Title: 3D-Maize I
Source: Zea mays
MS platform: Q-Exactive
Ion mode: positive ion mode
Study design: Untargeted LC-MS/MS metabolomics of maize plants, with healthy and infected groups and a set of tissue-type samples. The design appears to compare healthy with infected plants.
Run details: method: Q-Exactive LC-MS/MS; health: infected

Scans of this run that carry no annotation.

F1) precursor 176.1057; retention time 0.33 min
{"peaks": [[82.0531, 20], [83.0616, 8], [88.0230, 9], [94.0538, 11], [95.0504, 9], [95.0618, 10], [108.0697, 15], [122.0616, 11], [134.0714, 30], [135.0326, 7], [135.0792, 58], [150.0550, 100], [161.0838, 4], [176.1057, 40]]}

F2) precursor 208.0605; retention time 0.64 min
{"peaks": [[125.0012, 38], [134.0067, 19], [137.0474, 29], [149.0618, 25], [158.9965, 21], [163.0284, 14], [165.0421, 20], [178.0526, 45], [180.0655, 100], [183.0551, 15], [186.9916, 25], [193.0368, 31], [205.0054, 19], [208.0637, 59]]}

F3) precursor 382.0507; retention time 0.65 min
{"peaks": [[85.0295, 10], [127.0401, 6], [136.0633, 17], [145.0296, 8], [163.0390, 100], [164.0440, 6], [202.1103, 10], [219.0189, 9], [220.1219, 30], [221.0835, 10], [237.0296, 6], [252.0755, 9], [263.0105, 7], [382.0555, 11]]}

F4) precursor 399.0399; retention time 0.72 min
{"peaks": [[159.0528, 83], [163.0415, 90], [177.0637, 40], [185.0325, 27], [186.9920, 37], [203.0433, 44], [219.0215, 50], [245.0013, 58], [247.0302, 33], [263.0074, 100], [297.0457, 40], [315.0623, 25], [323.0301, 25], [367.0148, 29]]}

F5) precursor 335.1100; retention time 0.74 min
{"peaks": [[97.0297, 17], [122.0973, 17], [127.0405, 23], [129.0561, 19], [138.0564, 13], [139.0042, 17], [155.0356, 19], [163.0412, 100], [173.0244, 81], [175.0884, 20], [179.0350, 15], [185.0441, 19], [226.9711, 13], [316.2578, 13]]}

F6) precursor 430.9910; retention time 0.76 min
{"peaks": [[90.9491, 28], [104.9637, 48], [122.9740, 39], [155.0703, 58], [170.9740, 50], [172.9895, 85], [178.0498, 100], [188.9845, 36], [198.9684, 23], [202.9639, 31], [216.9793, 89], [252.0501, 78], [266.9951, 35], [310.9850, 23]]}

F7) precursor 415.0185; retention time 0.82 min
{"peaks": [[85.0293, 15], [105.0714, 28], [109.0302, 20], [122.0981, 22], [127.0407, 25], [163.0392, 44], [173.0148, 25], [175.0305, 22], [186.9941, 18], [201.0069, 35], [219.0181, 63], [237.0304, 17], [244.9976, 44], [263.0077, 100]]}

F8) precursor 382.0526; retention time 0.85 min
{"peaks": [[105.0710, 12], [122.0977, 6], [135.0456, 7], [145.0300, 12], [147.0457, 4], [163.0390, 100], [164.0443, 11], [172.0774, 4], [177.0567, 4], [207.0307, 4], [257.7739, 3], [382.0524, 31]]}

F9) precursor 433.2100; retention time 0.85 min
{"peaks": [[83.0505, 6], [111.0444, 14], [127.0769, 6], [155.0703, 100], [156.0758, 12], [163.0407, 7], [173.0832, 18], [178.0521, 7], [208.0633, 6], [217.1107, 14], [237.1155, 8], [253.0571, 7], [389.1873, 7], [433.2076, 25]]}

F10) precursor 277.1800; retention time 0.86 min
{"peaks": [[87.0446, 55], [149.0252, 8], [158.0833, 6], [158.9968, 15], [163.0413, 16], [164.0366, 19], [171.0123, 3], [172.0967, 100], [173.1002, 12], [177.0098, 10], [186.9938, 8], [197.9849, 11], [205.0051, 8], [211.9667, 5]]}

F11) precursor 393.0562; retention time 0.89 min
{"peaks": [[135.0455, 4], [145.0298, 4], [149.0234, 49], [150.0288, 24], [163.0389, 72], [164.0447, 9], [167.0347, 5], [185.0209, 22], [213.0390, 3], [230.9904, 6], [231.0112, 100], [231.0513, 8], [232.0185, 9], [393.0553, 9]]}

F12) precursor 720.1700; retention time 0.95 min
{"peaks": [[163.0391, 11], [185.0445, 2], [204.0297, 9], [366.0791, 100], [367.0823, 17]]}

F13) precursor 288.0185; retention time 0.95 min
{"peaks": [[150.9935, 44], [158.9762, 33], [163.0392, 29], [165.9967, 14], [169.0042, 15], [176.9853, 21], [181.9898, 68], [200.9844, 100], [224.0009, 26], [242.0115, 23], [249.0280, 23], [265.0066, 15], [267.0386, 38], [285.0538, 17]]}

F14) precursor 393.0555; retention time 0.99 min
{"peaks": [[135.0460, 6], [145.0304, 9], [149.0232, 31], [150.0288, 16], [163.0389, 82], [164.0429, 8], [185.0212, 16], [230.9898, 4], [231.0111, 100], [231.0509, 3], [232.0146, 8], [237.0086, 2], [255.0179, 4], [393.0563, 9]]}

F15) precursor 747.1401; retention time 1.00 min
{"peaks": [[163.0390, 61], [164.0449, 5], [185.0237, 20], [215.0563, 15], [230.9904, 6], [231.0109, 100], [232.0173, 5], [237.0098, 6], [273.0324, 4], [377.0838, 32], [393.0529, 50], [394.0496, 5], [411.0655, 5], [429.0777, 12]]}

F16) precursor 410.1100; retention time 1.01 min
{"peaks": [[83.0239, 2], [163.0413, 20], [179.0365, 9], [180.0388, 3], [185.0438, 6], [203.0546, 4], [231.0116, 19], [231.1010, 3], [232.0172, 3], [248.0531, 28], [357.7219, 2], [375.3778, 2], [410.1056, 100]]}

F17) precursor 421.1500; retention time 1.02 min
{"peaks": [[137.0491, 5], [147.0452, 2], [153.0570, 5], [163.0389, 32], [181.0370, 12], [196.0603, 58], [197.0668, 6], [224.0346, 6], [224.0553, 100], [225.0589, 13], [242.0657, 19], [269.9864, 2], [271.0482, 4], [377.0777, 4]]}

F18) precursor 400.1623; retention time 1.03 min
{"peaks": [[85.0294, 6], [108.0702, 3], [109.0292, 3], [127.0413, 4], [135.0451, 4], [145.0302, 26], [163.0388, 100], [164.0448, 14], [176.0725, 4], [177.0545, 50], [177.1652, 3], [194.0467, 4], [194.0827, 6], [394.0665, 3]]}

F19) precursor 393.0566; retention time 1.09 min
{"peaks": [[135.0442, 6], [145.0286, 9], [149.0234, 19], [150.0288, 12], [163.0390, 100], [164.0447, 8], [185.0215, 11], [230.9895, 4], [231.0110, 73], [232.0154, 6], [237.0106, 4], [255.0223, 3]]}

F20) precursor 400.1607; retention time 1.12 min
{"peaks": [[85.0295, 3], [135.0452, 3], [145.0286, 11], [163.0390, 100], [164.0430, 11], [177.0545, 18], [194.0469, 2], [194.0837, 2], [275.0949, 3]]}

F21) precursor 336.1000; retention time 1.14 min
{"peaks": [[95.0505, 3], [111.0455, 1], [134.9329, 1], [135.0457, 2], [139.0401, 2], [145.0299, 1], [157.0781, 2], [163.0389, 52], [164.0439, 3], [167.8076, 1], [175.0865, 9], [336.1049, 100]]}

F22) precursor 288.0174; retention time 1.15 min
{"peaks": [[150.9933, 14], [158.9739, 38], [163.0393, 14], [176.9845, 20], [181.9897, 60], [200.0016, 12], [200.9844, 100], [218.9950, 14], [224.0001, 15], [242.0107, 26], [249.0284, 31], [265.0047, 14], [267.0384, 38], [285.0537, 16]]}

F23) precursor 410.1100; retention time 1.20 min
{"peaks": [[145.0296, 2], [163.0391, 20], [185.0444, 7], [193.2047, 1], [203.0553, 9], [205.8886, 2], [230.0431, 2], [231.1031, 2], [248.0526, 23], [348.6951, 2], [410.1060, 100]]}

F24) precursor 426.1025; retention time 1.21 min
{"peaks": [[163.0394, 43], [185.0421, 100], [186.0476, 7], [191.0583, 25], [203.0556, 20], [205.1480, 5], [231.0483, 44], [237.0099, 17], [267.8586, 5], [426.1006, 68]]}

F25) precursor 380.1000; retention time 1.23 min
{"peaks": [[89.0397, 2], [103.9866, 2], [117.0349, 2], [135.0448, 6], [145.0305, 10], [163.0390, 54], [185.0430, 3], [218.0422, 22], [237.0106, 3], [247.7673, 2], [255.0214, 3], [340.3136, 2], [380.0951, 100]]}

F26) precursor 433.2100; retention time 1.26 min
{"peaks": [[83.0505, 8], [111.0445, 16], [155.0703, 100], [156.0758, 10], [163.0391, 10], [173.0834, 19], [193.0892, 8], [208.0640, 13], [217.1072, 15], [219.1017, 11], [237.1163, 10], [272.1172, 7], [389.1873, 8], [433.2083, 33]]}

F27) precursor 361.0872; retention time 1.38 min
{"peaks": [[85.0298, 27], [102.0926, 13], [123.0458, 27], [127.0406, 26], [145.0509, 11], [147.0441, 100], [163.0410, 25], [164.0358, 10], [165.0568, 23], [167.0725, 26], [169.0282, 63], [197.0449, 14], [215.0527, 85], [343.0855, 28]]}

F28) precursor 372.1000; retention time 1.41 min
{"peaks": [[119.0506, 8], [135.0457, 9], [136.0410, 13], [145.0303, 7], [147.0440, 100], [148.0494, 11], [163.0389, 75], [164.0363, 71], [165.0408, 7], [166.0500, 37], [177.0571, 10], [182.0448, 14], [194.0447, 52], [195.1373, 5]]}

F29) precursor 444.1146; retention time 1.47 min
{"peaks": [[152.0723, 3], [180.0657, 7], [208.0323, 3], [208.0604, 100], [209.0639, 12], [282.0605, 11]]}

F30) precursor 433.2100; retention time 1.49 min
{"peaks": [[83.0506, 10], [111.0456, 12], [135.0457, 8], [155.0702, 100], [163.0391, 25], [173.0835, 17], [179.0726, 7], [191.1067, 14], [198.0250, 10], [208.0636, 17], [217.1067, 13], [219.1023, 11], [237.1120, 20], [433.2109, 31]]}

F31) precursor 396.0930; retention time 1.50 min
{"peaks": [[145.0302, 21], [163.0409, 24], [177.0573, 32], [185.0420, 100], [203.0555, 20], [207.0670, 8], [231.0481, 48], [233.0188, 16], [234.1169, 7], [234.1378, 6], [251.9756, 6], [269.9847, 15], [292.8814, 6], [396.0908, 50]]}

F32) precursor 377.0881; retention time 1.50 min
{"peaks": [[85.0298, 16], [127.0402, 8], [145.0515, 5], [147.0442, 33], [148.0486, 6], [163.0392, 34], [169.0283, 16], [178.0499, 48], [179.0533, 59], [185.0222, 12], [197.0656, 6], [215.0524, 27], [231.0111, 60], [377.0844, 100]]}

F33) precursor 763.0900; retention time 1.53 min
{"peaks": [[147.0456, 2], [163.0388, 30], [178.0527, 6], [185.0237, 17], [196.0629, 4], [230.9896, 5], [231.0112, 100], [232.0142, 7], [393.0423, 44], [394.0492, 5], [394.0876, 5], [426.1089, 6]]}

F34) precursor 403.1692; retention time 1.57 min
{"peaks": [[137.0470, 4], [153.0566, 3], [163.0388, 8], [177.0547, 5], [178.0524, 28], [179.0566, 3], [180.0656, 9], [181.0396, 7], [196.0604, 31], [197.0636, 3], [207.0650, 4], [208.0603, 100], [224.0552, 37], [226.0710, 15]]}

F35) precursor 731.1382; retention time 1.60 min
{"peaks": [[147.0440, 10], [163.0388, 31], [166.0518, 5], [178.0498, 35], [185.0209, 20], [194.0475, 6], [196.0603, 12], [215.0555, 5], [231.0110, 100], [232.0182, 6], [361.0892, 31], [362.0927, 7], [393.0424, 39], [394.0509, 6]]}

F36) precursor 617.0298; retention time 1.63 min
{"peaks": [[131.0017, 17], [150.9916, 29], [158.9965, 16], [163.0389, 100], [177.0073, 30], [208.9965, 18], [220.9966, 21], [237.0068, 68], [255.0180, 28], [264.9860, 33], [273.0294, 15], [282.9980, 22], [436.9960, 15], [454.9977, 65]]}

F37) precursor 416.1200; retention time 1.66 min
{"peaks": [[87.0456, 7], [89.0610, 8], [109.0294, 8], [123.1184, 25], [127.0400, 13], [133.0873, 9], [145.0511, 8], [152.0724, 24], [163.0391, 100], [170.0826, 10], [194.0840, 9], [202.1100, 36], [208.0630, 23], [216.1262, 28]]}

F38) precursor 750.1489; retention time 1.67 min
{"peaks": [[163.0389, 19], [185.0443, 3], [218.0423, 9], [231.0148, 3], [380.0281, 3], [380.0503, 5], [380.0949, 100], [381.0987, 17], [382.1075, 2]]}

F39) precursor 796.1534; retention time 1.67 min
{"peaks": [[163.0388, 39], [185.0420, 41], [191.0582, 10], [203.0528, 15], [231.0512, 32], [234.9694, 11], [252.9792, 15], [253.9864, 7], [290.9996, 7], [378.9965, 6], [424.9887, 6], [425.9832, 7], [426.0999, 100], [427.1038, 17]]}

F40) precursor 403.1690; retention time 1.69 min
{"peaks": [[137.0489, 5], [163.0388, 9], [177.0571, 5], [178.0523, 40], [179.0545, 5], [180.0654, 9], [181.0368, 8], [194.0447, 5], [196.0605, 40], [207.0651, 4], [208.0603, 100], [224.0552, 50], [225.0625, 4], [226.0708, 14]]}

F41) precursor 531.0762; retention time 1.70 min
{"peaks": [[163.0389, 38], [177.0546, 10], [221.0638, 7], [231.0287, 6], [249.0546, 27], [250.0582, 7], [251.0704, 13], [267.0649, 9], [277.0494, 26], [278.0578, 7], [295.0598, 100], [296.0634, 22], [323.0547, 75], [324.0592, 17]]}

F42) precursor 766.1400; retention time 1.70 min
{"peaks": [[145.0288, 10], [163.0390, 100], [164.0425, 10], [185.0243, 11], [185.0447, 51], [231.0113, 62], [231.0512, 31], [232.0147, 20], [233.0193, 16], [393.0429, 12], [394.0458, 12], [395.0487, 12], [396.0921, 49], [397.0945, 10]]}

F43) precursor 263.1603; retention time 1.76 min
{"peaks": [[86.0616, 6], [87.0454, 16], [116.0723, 5], [120.0824, 5], [130.0515, 6], [150.9933, 7], [158.0812, 100], [159.0848, 8], [163.0402, 2], [172.0968, 17], [196.0634, 11], [218.1046, 2], [224.0597, 6]]}

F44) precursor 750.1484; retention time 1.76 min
{"peaks": [[145.0300, 3], [163.0387, 9], [177.0570, 4], [178.0524, 4], [185.0447, 13], [203.0558, 3], [218.0424, 8], [231.0475, 8], [380.0261, 3], [380.0948, 100], [381.0980, 23], [382.1086, 3], [395.1382, 4], [396.0909, 9]]}

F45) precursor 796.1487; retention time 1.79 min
{"peaks": [[163.0409, 11], [177.0569, 10], [185.0420, 23], [203.0542, 7], [224.0583, 8], [231.0511, 12], [264.0523, 10], [380.1008, 8], [409.1912, 10], [410.1058, 30], [411.1175, 4], [411.2064, 11], [426.1004, 100], [427.1131, 27]]}

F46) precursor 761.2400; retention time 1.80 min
{"peaks": [[163.0389, 24], [166.0498, 22], [177.0545, 13], [178.0497, 100], [179.0532, 11], [194.0449, 24], [196.0604, 43], [208.0604, 35], [212.0552, 17], [224.0552, 60], [231.0111, 42], [242.0659, 13], [391.0988, 12], [393.0433, 14]]}

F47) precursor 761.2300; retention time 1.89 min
{"peaks": [[150.0547, 9], [166.0497, 15], [178.0498, 100], [179.0533, 11], [180.0664, 4], [194.0447, 17], [196.0604, 38], [208.0603, 42], [209.0670, 5], [212.0553, 9], [224.0553, 19], [226.0711, 10], [231.0115, 6], [242.0659, 4]]}

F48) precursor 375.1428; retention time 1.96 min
{"peaks": [[85.0289, 3], [147.0440, 12], [150.0550, 11], [166.0499, 10], [167.0533, 3], [169.0259, 6], [178.0498, 100], [179.0532, 12], [194.0448, 10], [195.0482, 3], [196.0606, 18], [197.0638, 2], [231.0110, 13]]}

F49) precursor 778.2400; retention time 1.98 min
{"peaks": [[166.0498, 32], [178.0498, 90], [181.0368, 11], [194.0448, 33], [196.0604, 95], [197.0639, 13], [208.0604, 51], [209.0637, 10], [212.0552, 15], [224.0552, 100], [225.0586, 13], [226.0714, 16], [242.0658, 44], [426.1022, 11]]}

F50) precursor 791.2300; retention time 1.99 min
{"peaks": [[178.0498, 8], [180.0655, 8], [181.0374, 2], [193.0369, 2], [196.0604, 12], [208.0603, 100], [209.0637, 10], [224.0552, 18], [226.0709, 27], [227.0743, 2], [242.0655, 5]]}

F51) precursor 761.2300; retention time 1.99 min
{"peaks": [[150.0549, 11], [166.0499, 9], [178.0499, 100], [179.0532, 10], [180.0660, 6], [194.0447, 10], [196.0604, 38], [197.0640, 4], [208.0603, 70], [209.0637, 7], [212.0552, 4], [224.0552, 17], [226.0708, 19], [242.0659, 4]]}

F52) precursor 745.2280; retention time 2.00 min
{"peaks": [[150.0549, 9], [166.0498, 6], [178.0498, 100], [179.0532, 10], [180.0659, 6], [194.0447, 7], [196.0604, 29], [197.0637, 4], [207.1380, 2], [208.0603, 75], [209.0637, 9], [212.0554, 3], [226.0708, 14], [227.0744, 2]]}

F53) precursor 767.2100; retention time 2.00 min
{"peaks": [[185.0421, 9], [218.0422, 7], [248.0527, 16], [380.0949, 80], [381.0977, 16], [382.1002, 3], [396.0910, 3], [409.1837, 7], [410.1056, 100], [410.1917, 3], [411.1083, 19], [411.1600, 11], [411.1998, 22], [412.2103, 3]]}

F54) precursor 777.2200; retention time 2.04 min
{"peaks": [[153.0543, 6], [166.0499, 86], [167.0533, 8], [178.0497, 12], [181.0368, 13], [194.0448, 96], [195.0483, 10], [196.0604, 69], [197.0638, 7], [208.0603, 6], [212.0552, 35], [224.0552, 100], [225.0590, 13], [242.0656, 26]]}

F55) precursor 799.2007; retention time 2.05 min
{"peaks": [[185.0420, 78], [186.0456, 7], [191.0550, 13], [203.0524, 18], [218.0426, 3], [231.0474, 47], [232.0504, 4], [246.0365, 4], [296.0612, 3], [396.0904, 13], [409.0981, 3], [411.1545, 3], [426.1003, 100], [427.1031, 18]]}

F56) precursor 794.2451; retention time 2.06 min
{"peaks": [[85.0289, 3], [137.0474, 3], [153.0543, 4], [166.0499, 17], [181.0370, 11], [194.0448, 18], [196.0604, 59], [197.0636, 7], [212.0553, 10], [224.0553, 100], [225.0590, 14], [242.0658, 49], [243.0691, 7], [409.1824, 3]]}

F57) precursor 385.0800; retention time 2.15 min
{"peaks": [[85.0298, 8], [102.0928, 7], [117.0339, 10], [145.0284, 43], [146.0339, 5], [150.0570, 9], [163.0393, 6], [177.0546, 100], [177.1298, 14], [178.0526, 39], [205.1222, 23], [206.0811, 6], [207.1411, 7], [223.1328, 13]]}

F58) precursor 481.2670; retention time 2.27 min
{"peaks": [[93.0348, 3], [121.0665, 4], [125.0601, 2], [149.0618, 8], [151.0390, 8], [153.0909, 3], [177.0546, 7], [178.0586, 3], [181.0860, 6], [182.0919, 2], [193.0524, 2], [209.0806, 23], [210.0842, 9], [481.2617, 100]]}

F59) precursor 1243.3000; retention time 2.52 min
{"peaks": [[303.0551, 3], [324.0245, 3], [325.0325, 4], [331.0997, 19], [332.1094, 3], [487.0899, 2], [632.9909, 2], [633.1425, 100], [634.1458, 32], [635.1492, 3]]}

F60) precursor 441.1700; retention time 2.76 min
{"peaks": [[123.1186, 3], [193.1201, 6], [202.1087, 2], [227.0562, 4], [245.0659, 3], [287.0421, 5], [289.0528, 24], [355.1729, 12], [379.1714, 6], [397.1833, 44], [398.1867, 11], [423.1616, 13], [424.1749, 3], [441.1722, 100]]}

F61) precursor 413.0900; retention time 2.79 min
{"peaks": [[178.0524, 13], [287.0548, 23], [299.0548, 100], [300.0585, 20], [323.0551, 18], [325.0701, 17], [329.0656, 22], [339.0542, 16], [339.0922, 21], [353.0656, 17], [367.0808, 26], [395.0763, 65], [396.0791, 18], [413.0861, 37]]}

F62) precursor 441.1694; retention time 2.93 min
{"peaks": [[81.0712, 2], [123.1185, 3], [184.0750, 1], [193.1229, 4], [202.1101, 2], [245.0629, 7], [289.0529, 9], [355.1731, 16], [356.1822, 3], [383.1560, 2], [397.1831, 61], [398.1875, 17], [399.1985, 3], [441.1721, 100]]}

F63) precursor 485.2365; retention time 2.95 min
{"peaks": [[81.0711, 1], [85.0297, 1], [93.0713, 1], [123.1181, 1], [227.0560, 1], [229.0327, 1], [271.0462, 3], [339.0558, 3], [385.0244, 1], [399.2431, 3], [403.0400, 1], [441.2463, 13], [442.2498, 5], [485.2360, 100]]}

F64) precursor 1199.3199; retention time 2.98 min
{"peaks": [[85.0301, 21], [287.0602, 20], [299.0549, 73], [300.0644, 14], [329.0673, 12], [367.0808, 21], [395.0758, 45], [396.0800, 12], [413.0865, 100], [414.0897, 22], [431.1068, 31], [459.0912, 31], [477.1028, 59], [478.1060, 17]]}

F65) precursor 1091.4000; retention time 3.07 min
{"peaks": [[321.0393, 5], [333.0426, 8], [349.0367, 9], [381.0656, 7], [435.0688, 13], [439.2379, 10], [453.0790, 35], [454.0910, 7], [483.2193, 50], [484.2228, 12], [599.1356, 11], [631.1634, 100], [632.1676, 35], [633.1796, 6]]}

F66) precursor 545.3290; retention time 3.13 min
{"peaks": [[295.0605, 4], [307.0604, 3], [325.0712, 4], [337.0711, 4], [349.0696, 4], [361.0707, 4], [379.0813, 4], [391.0812, 12], [409.0927, 6], [427.1108, 3], [481.1128, 11], [493.1127, 6], [511.1229, 8], [545.3293, 100]]}

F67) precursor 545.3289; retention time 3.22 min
{"peaks": [[89.0606, 2], [93.0709, 1], [123.1183, 1], [133.0874, 1], [137.0609, 1], [177.0560, 1], [201.0573, 1], [207.0677, 1], [295.0646, 1], [313.0751, 2], [357.0660, 1], [403.0419, 1], [515.3276, 1], [545.3292, 100]]}

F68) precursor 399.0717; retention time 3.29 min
{"peaks": [[143.0952, 3], [149.0614, 6], [167.0723, 4], [181.0885, 4], [202.1101, 4], [209.0838, 4], [311.0219, 3], [311.0544, 56], [312.0580, 13], [337.0332, 5], [337.0703, 100], [338.0742, 25], [381.0639, 2], [399.0708, 90]]}

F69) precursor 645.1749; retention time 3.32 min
{"peaks": [[133.0650, 26], [161.0620, 87], [193.0856, 39], [299.0557, 27], [345.0792, 41], [347.1007, 30], [363.0530, 20], [395.0834, 24], [449.0927, 29], [467.0938, 62], [468.1068, 20], [483.2207, 27], [613.1524, 37], [645.1792, 100]]}

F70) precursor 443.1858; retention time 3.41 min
{"peaks": [[85.0297, 3], [93.0709, 3], [123.1184, 4], [127.0391, 5], [177.1656, 3], [195.1384, 4], [313.0757, 6], [339.0544, 3], [357.1882, 15], [358.1982, 5], [399.1988, 62], [400.2023, 15], [401.2117, 3], [443.1880, 100]]}

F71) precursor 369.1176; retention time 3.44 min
{"peaks": [[81.0713, 4], [91.0552, 3], [119.0494, 11], [123.1183, 6], [127.0405, 5], [147.0460, 12], [161.0617, 3], [175.0389, 47], [176.0427, 6], [202.1104, 5], [207.0651, 100], [208.0685, 17], [291.1059, 4], [351.1136, 3]]}

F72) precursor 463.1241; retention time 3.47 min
{"peaks": [[85.0296, 7], [127.0405, 13], [133.0649, 32], [149.0599, 23], [299.0588, 7], [303.0500, 47], [313.0705, 100], [314.0738, 29], [323.0607, 36], [369.0625, 10], [395.0762, 98], [396.0801, 24], [409.0920, 29], [413.0941, 17]]}

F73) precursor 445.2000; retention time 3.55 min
{"peaks": [[99.0452, 7], [127.0407, 9], [133.0651, 22], [187.0630, 14], [299.0604, 7], [313.0757, 20], [339.0494, 16], [353.0733, 8], [359.2040, 13], [379.0807, 29], [397.0911, 15], [401.2144, 57], [402.2176, 14], [445.2035, 100]]}

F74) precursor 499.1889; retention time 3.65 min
{"peaks": [[116.9860, 28], [158.9986, 42], [173.0144, 32], [175.0280, 30], [177.0095, 31], [201.0071, 55], [219.0174, 48], [225.0072, 51], [237.0286, 27], [243.0214, 53], [303.0436, 28], [355.1423, 100], [373.1539, 49], [397.1520, 55]]}

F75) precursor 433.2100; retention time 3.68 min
{"peaks": [[81.0711, 6], [83.0505, 11], [99.0450, 2], [107.0866, 2], [111.0444, 16], [123.1185, 6], [127.0768, 6], [155.0703, 100], [156.0756, 9], [173.0833, 21], [202.1103, 7], [217.1071, 15], [389.1815, 10], [433.2069, 41]]}

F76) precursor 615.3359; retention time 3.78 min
{"peaks": [[85.0294, 8], [87.0452, 11], [89.0610, 34], [95.0870, 7], [133.0877, 30], [177.1140, 11], [321.0424, 8], [339.0497, 74], [381.0634, 8], [453.0876, 26], [529.3397, 10], [571.3473, 69], [572.3602, 23], [615.3360, 100]]}

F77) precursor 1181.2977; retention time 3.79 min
{"peaks": [[299.0548, 100], [300.0631, 19], [315.0548, 13], [323.0605, 17], [327.0545, 16], [329.0669, 23], [339.0511, 22], [341.0729, 13], [367.0825, 22], [395.0755, 51], [396.0887, 15], [413.0867, 44], [431.1045, 15], [499.1326, 15]]}

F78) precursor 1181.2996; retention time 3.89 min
{"peaks": [[299.0543, 100], [300.0621, 13], [315.0547, 25], [323.0570, 18], [327.0539, 8], [329.0659, 41], [339.0546, 31], [339.0909, 12], [367.0855, 23], [395.0757, 89], [396.0840, 11], [413.0860, 46], [431.1034, 10], [499.1335, 13]]}

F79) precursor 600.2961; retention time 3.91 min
{"peaks": [[81.0705, 11], [168.0842, 14], [231.0473, 9], [270.1029, 19], [275.2003, 10], [282.1518, 42], [283.1603, 7], [350.2148, 13], [368.2252, 9], [384.1712, 29], [385.1755, 13], [453.2417, 100], [454.2443, 32], [455.2410, 8]]}

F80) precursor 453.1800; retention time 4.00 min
{"peaks": [[75.0352, 13], [81.0710, 21], [97.9775, 13], [101.0610, 70], [127.0402, 19], [162.1931, 13], [193.9483, 14], [273.0607, 18], [315.0353, 30], [317.0474, 100], [318.0557, 18], [332.9298, 16]]}

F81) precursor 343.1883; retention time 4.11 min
{"peaks": [[83.0871, 50], [89.0614, 12], [98.9858, 91], [101.0978, 59], [125.0017, 36], [143.0126, 89], [169.0278, 5], [187.0371, 10], [199.0764, 30], [202.1105, 8], [225.0922, 5], [243.0762, 6], [243.1034, 100], [244.1073, 12]]}

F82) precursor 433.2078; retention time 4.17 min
{"peaks": [[81.0711, 2], [83.0498, 11], [111.0456, 18], [123.1183, 5], [127.0769, 7], [129.0557, 3], [155.0702, 100], [156.0739, 12], [173.0809, 19], [202.1099, 5], [217.1068, 13], [261.1371, 2], [389.1865, 7], [433.2062, 33]]}

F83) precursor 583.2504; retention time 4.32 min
{"peaks": [[81.0708, 11], [109.1026, 4], [123.1170, 33], [145.0507, 4], [159.0674, 5], [202.1106, 23], [216.1224, 33], [297.1235, 100], [298.1263, 26], [299.1414, 8], [324.2222, 14], [371.2195, 37], [441.2902, 7], [583.2509, 50]]}

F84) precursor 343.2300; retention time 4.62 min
{"peaks": [[81.0711, 18], [93.0712, 25], [95.0506, 26], [105.0715, 23], [107.0871, 27], [121.1028, 19], [123.1186, 21], [133.1026, 20], [143.0869, 16], [145.1031, 17], [157.1023, 14], [159.1184, 13], [240.2323, 100], [241.2384, 16]]}

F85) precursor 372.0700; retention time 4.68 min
{"peaks": [[81.0711, 14], [98.9846, 71], [109.1023, 8], [123.1181, 7], [133.1029, 5], [143.0958, 5], [147.0451, 7], [174.9808, 5], [174.9946, 23], [202.1097, 8], [251.0035, 8], [343.0810, 100], [344.0925, 5], [358.1033, 27]]}

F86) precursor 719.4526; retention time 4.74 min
{"peaks": [[83.0867, 2], [105.8734, 2], [109.1026, 2], [184.0759, 15], [204.1140, 4], [219.8770, 2], [247.1321, 8], [313.1848, 3], [397.2394, 4], [493.2988, 4], [505.3009, 2], [549.4911, 3], [689.4479, 4], [719.4486, 100]]}

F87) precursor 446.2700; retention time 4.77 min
{"peaks": [[81.0712, 2], [119.0865, 3], [123.0819, 2], [123.1178, 3], [133.0649, 100], [135.0821, 7], [151.0766, 2], [230.2516, 8], [236.1649, 2], [279.1256, 3], [297.1385, 14]]}

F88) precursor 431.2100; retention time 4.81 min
{"peaks": [[83.0498, 4], [87.0455, 2], [111.0444, 6], [119.0873, 4], [129.0563, 4], [133.0649, 100], [134.0682, 10], [151.0753, 3], [155.0702, 27], [173.0834, 6], [217.1068, 4], [279.1230, 3], [389.1802, 3]]}

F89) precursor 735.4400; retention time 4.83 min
{"peaks": [[81.0716, 6], [86.0975, 5], [91.0554, 5], [93.0708, 5], [129.1513, 6], [184.0733, 99], [247.1331, 9], [254.1924, 5], [329.1781, 20], [344.2005, 9], [735.4415, 100]]}

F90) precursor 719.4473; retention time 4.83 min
{"peaks": [[81.0708, 5], [89.0609, 6], [109.1021, 4], [133.0873, 5], [184.0757, 16], [243.2128, 4], [261.2242, 9], [463.2936, 4], [505.3003, 4], [507.3166, 5], [549.4171, 3], [549.4961, 8], [701.4461, 3], [719.4502, 100]]}

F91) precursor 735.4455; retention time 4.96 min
{"peaks": [[86.0977, 10], [89.0610, 5], [95.0868, 4], [109.1024, 8], [164.0099, 5], [184.0734, 100], [247.1302, 22], [248.1369, 4], [329.1779, 5], [344.1999, 4], [413.2354, 5], [437.1981, 4], [595.4792, 5], [735.4471, 83]]}
